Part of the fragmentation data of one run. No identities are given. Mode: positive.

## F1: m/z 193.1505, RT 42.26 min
No.	peak_mz	RA
1	122.0945	6
2	106.0720	11
3	105.0687	100
4	104.0558	2
5	103.0524	18

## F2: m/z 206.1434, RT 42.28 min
No.	peak_mz	RA
1	122.0952	9
2	106.0725	10
3	105.0690	100
4	103.0520	23

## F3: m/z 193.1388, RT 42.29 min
No.	peak_mz	RA
1	122.0948	6
2	106.0723	10
3	105.0687	100
4	104.0574	2
5	103.0523	19

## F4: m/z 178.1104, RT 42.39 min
No.	peak_mz	RA
1	106.0732	12
2	105.0686	100
3	103.0526	15

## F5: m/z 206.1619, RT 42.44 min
No.	peak_mz	RA
1	122.0956	9
2	106.0723	11
3	105.0689	100
4	104.0559	2
5	103.0517	20

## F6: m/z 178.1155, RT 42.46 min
No.	peak_mz	RA
1	106.0728	12
2	105.0684	100
3	103.0519	17

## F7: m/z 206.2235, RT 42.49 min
No.	peak_mz	RA
1	122.0947	10
2	106.0723	10
3	105.0692	100
4	104.0577	2
5	103.0520	21

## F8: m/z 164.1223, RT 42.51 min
No.	peak_mz	RA
1	122.0943	2
2	106.0718	13
3	105.0688	100
4	103.0514	15

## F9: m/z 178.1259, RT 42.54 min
No.	peak_mz	RA
1	122.0951	3
2	106.0727	12
3	105.0687	100
4	104.0564	2
5	103.0520	16

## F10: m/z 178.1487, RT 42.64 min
No.	peak_mz	RA
1	122.0932	3
2	106.0725	11
3	105.0682	100
4	104.0561	2
5	103.0519	16

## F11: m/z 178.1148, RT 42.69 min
No.	peak_mz	RA
1	106.0726	13
2	105.0687	100
3	103.0523	14

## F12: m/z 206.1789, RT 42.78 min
No.	peak_mz	RA
1	122.0951	10
2	106.0723	10
3	105.0691	100
4	104.0569	2
5	103.0521	22

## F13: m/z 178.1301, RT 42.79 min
No.	peak_mz	RA
1	122.0944	2
2	106.0714	11
3	105.0683	100
4	103.0523	12

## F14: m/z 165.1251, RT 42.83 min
No.	peak_mz	RA
1	106.0730	10
2	105.0689	100
3	103.0520	14

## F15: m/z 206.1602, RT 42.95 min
No.	peak_mz	RA
1	122.0945	9
2	106.0720	10
3	105.0690	100
4	104.0556	2
5	103.0526	20

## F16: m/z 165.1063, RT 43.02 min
No.	peak_mz	RA
1	106.0725	10
2	105.0688	100
3	103.0523	14

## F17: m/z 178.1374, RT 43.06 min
No.	peak_mz	RA
1	122.0948	3
2	106.0719	13
3	105.0687	100
4	104.0602	2
5	103.0522	16

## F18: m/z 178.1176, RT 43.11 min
No.	peak_mz	RA
1	122.0969	2
2	106.0732	11
3	105.0686	100
4	103.0530	18

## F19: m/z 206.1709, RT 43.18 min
No.	peak_mz	RA
1	122.0950	9
2	106.0719	11
3	105.0689	100
4	104.0567	2
5	103.0521	22

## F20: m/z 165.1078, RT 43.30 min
No.	peak_mz	RA
1	106.0727	10
2	105.0688	100
3	103.0525	13

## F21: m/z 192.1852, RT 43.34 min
No.	peak_mz	RA
1	122.0947	6
2	106.0717	11
3	105.0685	100
4	104.0554	2
5	103.0518	20

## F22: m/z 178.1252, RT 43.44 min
No.	peak_mz	RA
1	122.1001	3
2	106.0717	11
3	105.0694	100
4	103.0508	18

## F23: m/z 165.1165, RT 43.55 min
No.	peak_mz	RA
1	106.0726	11
2	105.0687	100
3	103.0511	13

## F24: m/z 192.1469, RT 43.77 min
No.	peak_mz	RA
1	122.0949	5
2	106.0727	10
3	105.0689	100
4	104.0567	2
5	103.0517	18

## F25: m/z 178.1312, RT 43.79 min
No.	peak_mz	RA
1	122.0958	2
2	106.0719	13
3	105.0688	100
4	104.0575	3
5	103.0532	14

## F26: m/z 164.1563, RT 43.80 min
No.	peak_mz	RA
1	106.0724	14
2	105.0691	100
3	103.0508	13

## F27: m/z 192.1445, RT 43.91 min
No.	peak_mz	RA
1	122.0953	5
2	106.0724	12
3	105.0690	100
4	104.0566	2
5	103.0519	18

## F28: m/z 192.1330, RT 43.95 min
No.	peak_mz	RA
1	122.0945	6
2	106.0727	11
3	105.0690	100
4	104.0574	2
5	103.0524	18

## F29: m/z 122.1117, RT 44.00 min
No.	peak_mz	RA
1	105.0649	100

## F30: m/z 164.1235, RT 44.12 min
No.	peak_mz	RA
1	106.0719	13
2	105.0690	100
3	103.0520	15

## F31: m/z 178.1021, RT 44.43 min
No.	peak_mz	RA
1	122.0951	2
2	106.0725	12
3	105.0686	100
4	103.0526	18

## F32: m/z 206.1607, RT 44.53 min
No.	peak_mz	RA
1	122.0950	9
2	106.0723	11
3	105.0689	100
4	104.0571	2
5	103.0523	22
6	102.0885	2

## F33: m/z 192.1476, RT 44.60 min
No.	peak_mz	RA
1	122.0951	5
2	106.0720	12
3	105.0687	100
4	104.0574	2
5	103.0520	21

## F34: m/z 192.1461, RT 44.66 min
No.	peak_mz	RA
1	122.0946	6
2	106.0731	12
3	105.0690	100
4	103.0521	17

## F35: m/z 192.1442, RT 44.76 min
No.	peak_mz	RA
1	122.0951	6
2	106.0731	11
3	105.0687	100
4	104.0584	2
5	103.0527	18

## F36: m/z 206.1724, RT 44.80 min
No.	peak_mz	RA
1	122.0946	9
2	106.0722	10
3	105.0692	100
4	104.0571	2
5	103.0523	21

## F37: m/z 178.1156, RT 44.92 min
No.	peak_mz	RA
1	106.0730	12
2	105.0686	100
3	103.0518	17

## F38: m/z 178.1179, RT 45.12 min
No.	peak_mz	RA
1	122.0920	2
2	106.0725	11
3	105.0687	100
4	104.0553	3
5	103.0519	12

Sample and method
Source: Bacteria (unidentified marine isolate)
Instrument: micrOTOF-Q II
Insecticidal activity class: C
Extract: ethyl acetate
Method: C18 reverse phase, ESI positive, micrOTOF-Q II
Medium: A1 liquid medium
Material: bacterial culture extract
Data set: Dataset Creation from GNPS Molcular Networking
